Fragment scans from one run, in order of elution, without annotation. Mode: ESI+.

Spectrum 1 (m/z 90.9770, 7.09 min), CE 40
strong (>30%): 65.0390
medium (5-30%): 52.4007 53.1827

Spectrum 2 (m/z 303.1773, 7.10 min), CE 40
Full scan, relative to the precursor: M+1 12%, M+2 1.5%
strong (>30%): 303.1772
weak (<5%): 91.0545

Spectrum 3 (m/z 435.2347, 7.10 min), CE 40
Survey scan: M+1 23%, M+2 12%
strong (>30%): 435.2327
weak (<5%): 209.1351 216.0824 303.0726 112.8957 119.0849

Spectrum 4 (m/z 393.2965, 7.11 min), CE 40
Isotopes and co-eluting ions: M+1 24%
strong (>30%): 393.2974
medium (5-30%): 134.0961
weak (<5%): 303.0596 322.2535

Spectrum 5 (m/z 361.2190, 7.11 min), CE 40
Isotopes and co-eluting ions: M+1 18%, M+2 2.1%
strong (>30%): 361.2186
weak (<5%): 361.4323 361.3876

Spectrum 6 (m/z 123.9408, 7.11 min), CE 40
strong (>30%): 81.0703 79.0548 71.9283 74.0712 96.0436

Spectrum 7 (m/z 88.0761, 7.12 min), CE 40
strong (>30%): 88.0764
medium (5-30%): 72.0448 70.0657 55.0547
weak (<5%): 53.0028

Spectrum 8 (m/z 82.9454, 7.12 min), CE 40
strong (>30%): 55.0548
medium (5-30%): 82.9452 53.0028
weak (<5%): 53.0393 56.0500 80.0577

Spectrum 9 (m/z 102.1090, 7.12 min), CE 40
strong (>30%): 60.0813
weak (<5%): 74.0969 61.0847 60.0452 58.0656

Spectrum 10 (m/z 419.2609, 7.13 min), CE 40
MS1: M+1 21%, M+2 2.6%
strong (>30%): 419.2606
weak (<5%): 419.4657 418.9937

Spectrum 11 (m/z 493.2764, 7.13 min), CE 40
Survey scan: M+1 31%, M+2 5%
strong (>30%): 493.2759
weak (<5%): 303.0541 184.0730 213.2516 213.2088 86.0970 104.1061 114.8944 80.9479 328.8289

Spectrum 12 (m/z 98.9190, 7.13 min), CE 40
strong (>30%): 98.9192 58.0657 55.0548
medium (5-30%): 56.0505 69.0346

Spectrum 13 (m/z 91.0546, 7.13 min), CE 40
strong (>30%): 91.0545
medium (5-30%): 65.0391

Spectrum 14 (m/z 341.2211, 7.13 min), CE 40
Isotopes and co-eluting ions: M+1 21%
strong (>30%): 299.1749 241.0957
medium (5-30%): 187.0861 300.1797 215.0810 256.1186 200.0706 243.1132
weak (<5%): 112.8958 114.0912

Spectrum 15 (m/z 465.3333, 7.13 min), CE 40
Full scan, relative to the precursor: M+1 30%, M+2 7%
strong (>30%): 465.3374
medium (5-30%): 112.8955
weak (<5%): 114.8927 341.8020 51.0290 178.8050

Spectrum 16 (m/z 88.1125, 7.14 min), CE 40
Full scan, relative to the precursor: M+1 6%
strong (>30%): 88.1124
weak (<5%): 72.0448 70.0658 55.0548 53.0026

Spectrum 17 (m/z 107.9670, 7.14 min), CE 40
strong (>30%): 67.0549
medium (5-30%): 81.0699 93.0574 79.0551

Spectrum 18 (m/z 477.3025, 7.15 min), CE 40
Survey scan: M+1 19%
strong (>30%): 477.2983
weak (<5%): 53.0301 53.0366 53.0410

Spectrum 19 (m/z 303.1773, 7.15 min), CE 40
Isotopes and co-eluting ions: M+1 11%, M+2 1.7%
strong (>30%): 303.1772
weak (<5%): 91.0544

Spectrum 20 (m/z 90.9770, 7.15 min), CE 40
strong (>30%): 65.0392

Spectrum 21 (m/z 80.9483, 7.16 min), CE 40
strong (>30%): 80.9482 79.0546
medium (5-30%): 53.0392
weak (<5%): 66.0470 65.0393

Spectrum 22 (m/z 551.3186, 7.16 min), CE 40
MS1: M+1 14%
strong (>30%): 551.3252
medium (5-30%): 303.0858 212.1038 212.0566 112.8966
weak (<5%): 243.9288

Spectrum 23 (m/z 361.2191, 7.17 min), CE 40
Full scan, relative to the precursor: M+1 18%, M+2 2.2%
strong (>30%): 361.2187
weak (<5%): 361.3846 361.4289 361.0032

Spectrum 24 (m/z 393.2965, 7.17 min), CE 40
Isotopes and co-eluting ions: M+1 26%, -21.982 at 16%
strong (>30%): 393.2986
medium (5-30%): 134.0962
weak (<5%): 303.0654 323.2605 322.2510 96.9213 114.8925 364.2188 334.7356 80.0726

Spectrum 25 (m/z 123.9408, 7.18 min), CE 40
strong (>30%): 81.0705 60.3768 64.1978 103.4690 62.5596 80.1553

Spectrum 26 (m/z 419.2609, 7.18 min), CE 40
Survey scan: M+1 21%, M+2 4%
strong (>30%): 419.2604
weak (<5%): 419.4688 418.9922

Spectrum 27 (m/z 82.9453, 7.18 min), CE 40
strong (>30%): 55.0548 82.9453
weak (<5%): 56.0498 53.0392 53.0026 80.0785

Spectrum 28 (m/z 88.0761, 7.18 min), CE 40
strong (>30%): 88.0763
medium (5-30%): 72.0448 70.0655
weak (<5%): 53.0027

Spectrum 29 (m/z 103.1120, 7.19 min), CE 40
strong (>30%): 60.0813 61.0846
weak (<5%): 75.1002 58.0657 60.0443 74.0964 59.0691

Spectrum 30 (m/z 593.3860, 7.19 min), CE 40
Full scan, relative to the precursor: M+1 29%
strong (>30%): 593.3862
medium (5-30%): 535.3452
weak (<5%): 112.8961 65.9283 65.9352 114.8922 96.9221 69.0707

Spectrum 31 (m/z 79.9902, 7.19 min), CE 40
strong (>30%): 53.0391
medium (5-30%): 53.0027

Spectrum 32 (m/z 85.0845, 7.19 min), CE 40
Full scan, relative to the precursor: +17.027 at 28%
strong (>30%): 60.3928

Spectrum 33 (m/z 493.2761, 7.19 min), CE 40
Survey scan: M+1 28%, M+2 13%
strong (>30%): 493.2761
weak (<5%): 264.2685 303.0287 112.8956 184.0738 340.1364 80.0745 457.3013

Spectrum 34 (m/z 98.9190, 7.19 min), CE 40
strong (>30%): 98.9192 58.0654
medium (5-30%): 96.7118 50.4879 66.5329

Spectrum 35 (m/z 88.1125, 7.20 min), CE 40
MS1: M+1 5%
strong (>30%): 88.1124
weak (<5%): 72.0447 70.0655 55.0549

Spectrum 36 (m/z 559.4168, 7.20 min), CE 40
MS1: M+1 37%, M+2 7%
strong (>30%): 177.0881 193.1195 179.1036 309.2024 441.3173
medium (5-30%): 163.0729 325.2344 96.0565 310.2045 209.1509

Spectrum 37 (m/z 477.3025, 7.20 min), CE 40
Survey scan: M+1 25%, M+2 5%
strong (>30%): 477.3000
weak (<5%): 53.0301 53.0365 419.2585

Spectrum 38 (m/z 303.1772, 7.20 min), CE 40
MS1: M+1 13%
strong (>30%): 303.1771
weak (<5%): 91.0546

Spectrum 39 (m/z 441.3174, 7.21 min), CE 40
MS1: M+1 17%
strong (>30%): 193.1192 179.1036
medium (5-30%): 441.3194 325.2333 209.1501 96.0560 194.1219 177.0880 195.1349 191.1039

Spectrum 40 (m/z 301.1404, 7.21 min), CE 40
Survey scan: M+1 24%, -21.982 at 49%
strong (>30%): 301.1415
weak (<5%): 98.9184 70.0653 114.8918 57.0706 96.9208 271.7674 198.1837

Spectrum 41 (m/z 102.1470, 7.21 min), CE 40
strong (>30%): 60.0813
weak (<5%): 74.0969 61.0846 60.0450 58.0657

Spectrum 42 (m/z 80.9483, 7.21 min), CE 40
strong (>30%): 80.9482 79.0546 53.0392
weak (<5%): 65.0389 66.0469

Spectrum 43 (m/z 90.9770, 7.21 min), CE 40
strong (>30%): 65.0390
medium (5-30%): 60.4010 81.2062

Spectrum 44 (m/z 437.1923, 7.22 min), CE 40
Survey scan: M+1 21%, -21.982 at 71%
strong (>30%): 437.1974
weak (<5%): 266.2809 303.1146 303.0450 112.8958 165.0454 114.8932

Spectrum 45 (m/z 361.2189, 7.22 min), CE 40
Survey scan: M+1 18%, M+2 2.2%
strong (>30%): 361.2185
weak (<5%): 361.4317 361.0517 361.0048

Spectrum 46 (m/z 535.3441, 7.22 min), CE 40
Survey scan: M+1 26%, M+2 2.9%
strong (>30%): 535.3440
medium (5-30%): 299.0604
weak (<5%): 73.0471 149.0451 477.2953 281.0508 344.9745 167.0556 415.0334 112.8953

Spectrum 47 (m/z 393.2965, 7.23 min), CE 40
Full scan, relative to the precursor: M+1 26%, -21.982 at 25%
strong (>30%): 393.2976
medium (5-30%): 134.0967
weak (<5%): 322.2524 216.0383 303.0518 114.8921 257.2944 320.6986 147.8455

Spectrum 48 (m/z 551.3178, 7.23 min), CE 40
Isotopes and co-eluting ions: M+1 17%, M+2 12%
strong (>30%): 551.3248
medium (5-30%): 112.8960
weak (<5%): 515.1987 147.0715 309.1183 114.8928

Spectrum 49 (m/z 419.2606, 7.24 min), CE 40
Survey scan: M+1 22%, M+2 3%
strong (>30%): 419.2605
weak (<5%): 419.4648 418.9950

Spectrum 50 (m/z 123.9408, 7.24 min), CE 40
strong (>30%): 81.0701 55.0545

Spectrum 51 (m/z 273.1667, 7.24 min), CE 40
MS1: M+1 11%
strong (>30%): 273.1680
medium (5-30%): 96.9220
weak (<5%): 70.0658 114.8938 88.0762 256.2629 106.0868 98.9195 185.0598 112.8965

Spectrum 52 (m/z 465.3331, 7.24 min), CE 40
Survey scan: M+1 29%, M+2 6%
strong (>30%): 465.3379
medium (5-30%): 112.8954
weak (<5%): 114.8923 303.0617

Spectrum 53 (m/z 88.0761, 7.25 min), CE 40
strong (>30%): 88.0764
medium (5-30%): 72.0448 70.0657 55.0548
weak (<5%): 53.0026

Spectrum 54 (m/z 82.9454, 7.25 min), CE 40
strong (>30%): 55.0548
medium (5-30%): 82.9452 53.0028
weak (<5%): 71.0295 56.0503 56.0583

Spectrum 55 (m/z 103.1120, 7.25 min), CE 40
strong (>30%): 60.0813 61.0846
medium (5-30%): 58.0659
weak (<5%): 60.0452 75.1002 61.0485 71.0289 74.0969 59.0691 76.9302

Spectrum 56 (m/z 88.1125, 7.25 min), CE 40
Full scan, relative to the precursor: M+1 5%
strong (>30%): 88.1124
weak (<5%): 72.0449 70.0656 55.0547 53.0027

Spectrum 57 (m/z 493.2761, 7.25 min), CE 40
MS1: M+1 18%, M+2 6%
strong (>30%): 493.2769
weak (<5%): 112.8962 114.8921 184.0724 303.0527 86.0967 450.3577 419.2625 393.9075

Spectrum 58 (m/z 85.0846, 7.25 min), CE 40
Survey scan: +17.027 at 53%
strong (>30%): 58.0658 69.0710 62.9261

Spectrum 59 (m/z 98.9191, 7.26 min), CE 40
strong (>30%): 98.9199 58.0660 55.0557
medium (5-30%): 58.0298

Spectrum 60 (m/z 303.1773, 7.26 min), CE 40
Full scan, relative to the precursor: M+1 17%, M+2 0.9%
strong (>30%): 303.1770
weak (<5%): 303.3054 302.3064 303.0117

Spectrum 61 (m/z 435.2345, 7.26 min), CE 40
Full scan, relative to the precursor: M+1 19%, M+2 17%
strong (>30%): 435.2328
weak (<5%): 112.8953 209.1356 114.8933 210.1382

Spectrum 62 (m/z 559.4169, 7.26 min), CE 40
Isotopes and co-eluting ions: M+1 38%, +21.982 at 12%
strong (>30%): 177.0881 193.1195 309.2030 179.1036 441.3169
medium (5-30%): 163.0739 96.0554 209.1507 310.2044 325.2321

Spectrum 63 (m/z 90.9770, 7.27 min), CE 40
strong (>30%): 65.0389
medium (5-30%): 73.0471 58.5185 66.1920

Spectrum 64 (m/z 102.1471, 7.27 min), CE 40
strong (>30%): 60.0813
weak (<5%): 74.0969 61.0846 60.0451 58.0658

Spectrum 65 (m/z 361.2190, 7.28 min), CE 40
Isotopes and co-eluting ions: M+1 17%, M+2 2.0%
strong (>30%): 361.2186
weak (<5%): 361.4302 361.3885

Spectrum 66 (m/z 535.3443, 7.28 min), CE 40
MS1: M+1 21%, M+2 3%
strong (>30%): 535.3441
weak (<5%): 299.0613 477.3043 73.0472 281.0504 112.8960 149.0447 303.0863 344.9751 167.0536

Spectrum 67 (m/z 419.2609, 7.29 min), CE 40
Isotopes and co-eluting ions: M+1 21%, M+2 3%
strong (>30%): 419.2607
weak (<5%): 418.9957

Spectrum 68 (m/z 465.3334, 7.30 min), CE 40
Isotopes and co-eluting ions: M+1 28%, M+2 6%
strong (>30%): 465.3377
medium (5-30%): 112.8957 114.8937
weak (<5%): 96.9223 218.0186 303.0714

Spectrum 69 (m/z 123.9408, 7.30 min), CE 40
strong (>30%): 68.1286 80.0817

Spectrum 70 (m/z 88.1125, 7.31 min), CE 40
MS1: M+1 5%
strong (>30%): 88.1124
weak (<5%): 72.0448 70.0657 55.0547

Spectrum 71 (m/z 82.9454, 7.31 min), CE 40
strong (>30%): 55.0548 82.9453
medium (5-30%): 53.0026
weak (<5%): 56.0497 53.0391 80.0579

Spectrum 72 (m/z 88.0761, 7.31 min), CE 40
strong (>30%): 88.0763
medium (5-30%): 72.0448 70.0654
weak (<5%): 55.0546 53.0025

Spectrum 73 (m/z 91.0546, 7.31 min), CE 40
strong (>30%): 91.0545
medium (5-30%): 65.0389
weak (<5%): 80.1522 55.8183

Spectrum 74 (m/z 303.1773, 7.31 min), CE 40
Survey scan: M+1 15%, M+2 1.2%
strong (>30%): 303.1773
weak (<5%): 303.0156 302.3056 303.3393 303.3077

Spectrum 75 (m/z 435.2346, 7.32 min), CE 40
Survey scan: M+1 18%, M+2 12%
strong (>30%): 435.2329
weak (<5%): 112.8951 114.8917 209.1350 210.1388 139.9128 137.9102

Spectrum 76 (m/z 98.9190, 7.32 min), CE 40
strong (>30%): 98.9191
medium (5-30%): 58.0656 57.0708

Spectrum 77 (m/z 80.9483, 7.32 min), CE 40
strong (>30%): 80.9482 79.0546
medium (5-30%): 53.0392
weak (<5%): 65.0389 53.0032

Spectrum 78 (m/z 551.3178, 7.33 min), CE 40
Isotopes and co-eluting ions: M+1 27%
strong (>30%): 112.8960 114.8929 139.9145 318.2232 57.0704
medium (5-30%): 267.1919

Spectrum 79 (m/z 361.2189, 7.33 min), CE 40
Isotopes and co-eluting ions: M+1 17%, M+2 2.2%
strong (>30%): 361.2188
weak (<5%): 361.4319 361.3884

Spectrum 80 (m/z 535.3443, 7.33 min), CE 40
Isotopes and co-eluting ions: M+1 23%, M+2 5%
strong (>30%): 535.3444
weak (<5%): 299.0599 477.3048 112.8960 73.0471 281.0518 149.0441 114.8936 167.0526 96.9212

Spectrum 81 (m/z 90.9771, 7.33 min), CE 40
strong (>30%): 65.0389
medium (5-30%): 73.0476 80.9146

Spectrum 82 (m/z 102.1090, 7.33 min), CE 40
strong (>30%): 60.0813
weak (<5%): 74.0969 61.0847 60.0453 58.0657

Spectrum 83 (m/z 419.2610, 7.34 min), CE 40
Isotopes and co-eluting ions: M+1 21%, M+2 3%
strong (>30%): 419.2608
weak (<5%): 418.9927 419.0503

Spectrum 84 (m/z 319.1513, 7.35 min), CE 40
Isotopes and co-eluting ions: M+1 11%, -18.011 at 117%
strong (>30%): 319.1511
medium (5-30%): 256.2638
weak (<5%): 112.8957 114.8924 220.1490

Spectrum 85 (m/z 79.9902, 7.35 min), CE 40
strong (>30%): 53.0392

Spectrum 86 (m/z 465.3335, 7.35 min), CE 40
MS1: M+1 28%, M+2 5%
strong (>30%): 465.3385
medium (5-30%): 112.8955 114.8933
weak (<5%): 248.8500 96.9217 446.1902 373.3066 218.8305

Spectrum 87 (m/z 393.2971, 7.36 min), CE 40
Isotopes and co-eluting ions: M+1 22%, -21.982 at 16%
strong (>30%): 393.2989
medium (5-30%): 134.0964
weak (<5%): 303.0645 98.9186 322.2528 114.8919 214.9308 112.8953 276.7713 57.9100

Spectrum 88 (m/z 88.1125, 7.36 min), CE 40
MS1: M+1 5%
strong (>30%): 88.1124
weak (<5%): 72.0448 70.0659 55.0550 60.0453

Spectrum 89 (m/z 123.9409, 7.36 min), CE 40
strong (>30%): 56.3716

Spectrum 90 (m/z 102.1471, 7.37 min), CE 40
strong (>30%): 60.0813
weak (<5%): 74.0969 61.0846 60.0451 58.0657

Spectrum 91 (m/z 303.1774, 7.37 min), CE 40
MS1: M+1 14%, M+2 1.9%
strong (>30%): 303.1772
weak (<5%): 112.8963 91.0546

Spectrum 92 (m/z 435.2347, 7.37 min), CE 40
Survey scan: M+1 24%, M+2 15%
strong (>30%): 435.2328
weak (<5%): 112.8954 114.8930 210.1374 209.1341 130.0629

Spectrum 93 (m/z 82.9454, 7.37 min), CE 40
strong (>30%): 55.0548 82.9453
weak (<5%): 53.0029 56.0504 53.0394 56.0581

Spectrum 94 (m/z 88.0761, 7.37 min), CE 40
strong (>30%): 88.0763
medium (5-30%): 72.0448 70.0656
weak (<5%): 55.0548 53.0026

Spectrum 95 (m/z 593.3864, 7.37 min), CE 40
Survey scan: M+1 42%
strong (>30%): 593.3859
medium (5-30%): 112.8957 535.3484 114.8932
weak (<5%): 303.0473 213.8711 65.9283 65.9351 96.9220 551.8059

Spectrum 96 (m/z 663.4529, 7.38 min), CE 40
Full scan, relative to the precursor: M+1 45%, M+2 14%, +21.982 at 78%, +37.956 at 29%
strong (>30%): 327.0771 383.1398 439.2019 57.0704 495.2652
medium (5-30%): 551.3276 607.3905 251.0457 440.2053 328.0800

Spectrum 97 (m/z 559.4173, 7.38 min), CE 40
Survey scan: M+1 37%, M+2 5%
strong (>30%): 177.0880 193.1194 179.1037 309.2025 441.3171
medium (5-30%): 163.0720 442.3199 112.8955 96.0560 325.2328

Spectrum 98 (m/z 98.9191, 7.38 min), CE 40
strong (>30%): 98.9845 98.9190

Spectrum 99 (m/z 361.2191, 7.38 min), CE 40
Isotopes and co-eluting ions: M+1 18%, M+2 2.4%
strong (>30%): 361.2186
weak (<5%): 361.4292 361.3865

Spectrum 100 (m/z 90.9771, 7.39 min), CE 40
strong (>30%): 65.0390
medium (5-30%): 87.8175 73.0468 58.2455

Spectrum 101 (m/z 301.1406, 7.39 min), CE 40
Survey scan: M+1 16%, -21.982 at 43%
strong (>30%): 301.1418
medium (5-30%): 98.9194 96.9213
weak (<5%): 114.8929 139.9131 80.9484 216.8715 255.2878

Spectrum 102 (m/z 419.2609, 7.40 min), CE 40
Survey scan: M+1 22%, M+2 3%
strong (>30%): 419.2609
weak (<5%): 418.9955

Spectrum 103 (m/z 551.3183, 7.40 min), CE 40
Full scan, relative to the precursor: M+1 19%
strong (>30%): 551.3259 327.0761 495.2632
medium (5-30%): 112.8955 383.1383 57.0704 114.8937 439.2044 496.2743 139.9156

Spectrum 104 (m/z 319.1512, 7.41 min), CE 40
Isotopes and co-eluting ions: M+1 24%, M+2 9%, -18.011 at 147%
strong (>30%): 319.1512
medium (5-30%): 112.8960
weak (<5%): 256.2614 114.8931 116.8899

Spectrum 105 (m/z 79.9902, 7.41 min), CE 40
strong (>30%): 53.0391

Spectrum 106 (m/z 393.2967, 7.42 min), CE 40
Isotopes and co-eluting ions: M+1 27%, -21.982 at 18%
strong (>30%): 393.2998
medium (5-30%): 134.0969 114.8937
weak (<5%): 96.9226 112.8969 303.0480 322.2536 216.7632 281.1757

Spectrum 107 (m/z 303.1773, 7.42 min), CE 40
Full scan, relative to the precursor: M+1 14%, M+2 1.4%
strong (>30%): 303.1772
weak (<5%): 112.8956

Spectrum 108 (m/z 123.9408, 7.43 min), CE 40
strong (>30%): 81.0695 63.0919

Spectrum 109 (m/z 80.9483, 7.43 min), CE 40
strong (>30%): 80.9482 79.0547
medium (5-30%): 53.0390
weak (<5%): 66.0469 65.0392

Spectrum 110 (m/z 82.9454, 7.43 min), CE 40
strong (>30%): 55.0548
medium (5-30%): 82.9454
weak (<5%): 53.0029 53.0393 56.0501

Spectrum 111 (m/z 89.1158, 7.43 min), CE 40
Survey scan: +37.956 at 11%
strong (>30%): 72.0449 89.1161
medium (5-30%): 72.0812

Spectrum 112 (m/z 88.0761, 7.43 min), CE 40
strong (>30%): 88.0762
medium (5-30%): 72.0449 70.0656 55.0548
weak (<5%): 53.0027

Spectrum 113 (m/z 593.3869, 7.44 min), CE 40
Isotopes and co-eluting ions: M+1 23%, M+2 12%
strong (>30%): 593.3860
medium (5-30%): 112.8958 114.8933 535.3436 139.9139
weak (<5%): 65.9282 96.9224 65.9351 303.0489 87.9201

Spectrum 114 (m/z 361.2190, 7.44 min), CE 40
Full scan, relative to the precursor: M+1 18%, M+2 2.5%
strong (>30%): 361.2188
weak (<5%): 361.3868 361.4318

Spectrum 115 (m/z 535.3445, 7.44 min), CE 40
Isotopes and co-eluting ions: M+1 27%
strong (>30%): 535.3444
weak (<5%): 112.8958 299.0611 477.3045 114.8930 139.9142 73.0474 149.0438 344.9776 281.0514

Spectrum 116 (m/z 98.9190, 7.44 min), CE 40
strong (>30%): 98.9192
medium (5-30%): 58.0659 69.0345 55.0549

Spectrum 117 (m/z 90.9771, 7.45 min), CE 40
strong (>30%): 65.0393
medium (5-30%): 72.7889 55.5154

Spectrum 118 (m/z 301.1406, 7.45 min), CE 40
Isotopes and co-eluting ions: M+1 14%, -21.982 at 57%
strong (>30%): 301.1428
medium (5-30%): 98.9190 96.9214 114.8929
weak (<5%): 112.8953 88.0754 141.9126 188.9682 86.9216

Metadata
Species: Homo sapiens
Acquired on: Thermo Orbitrap Exploris 120
Sample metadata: method: positive ion mode, C18; material: whole blood; chromatography: Reversed phase; ACQUITY UPLC BEH C18 (100 x 2.1mm,1.7um)
Title: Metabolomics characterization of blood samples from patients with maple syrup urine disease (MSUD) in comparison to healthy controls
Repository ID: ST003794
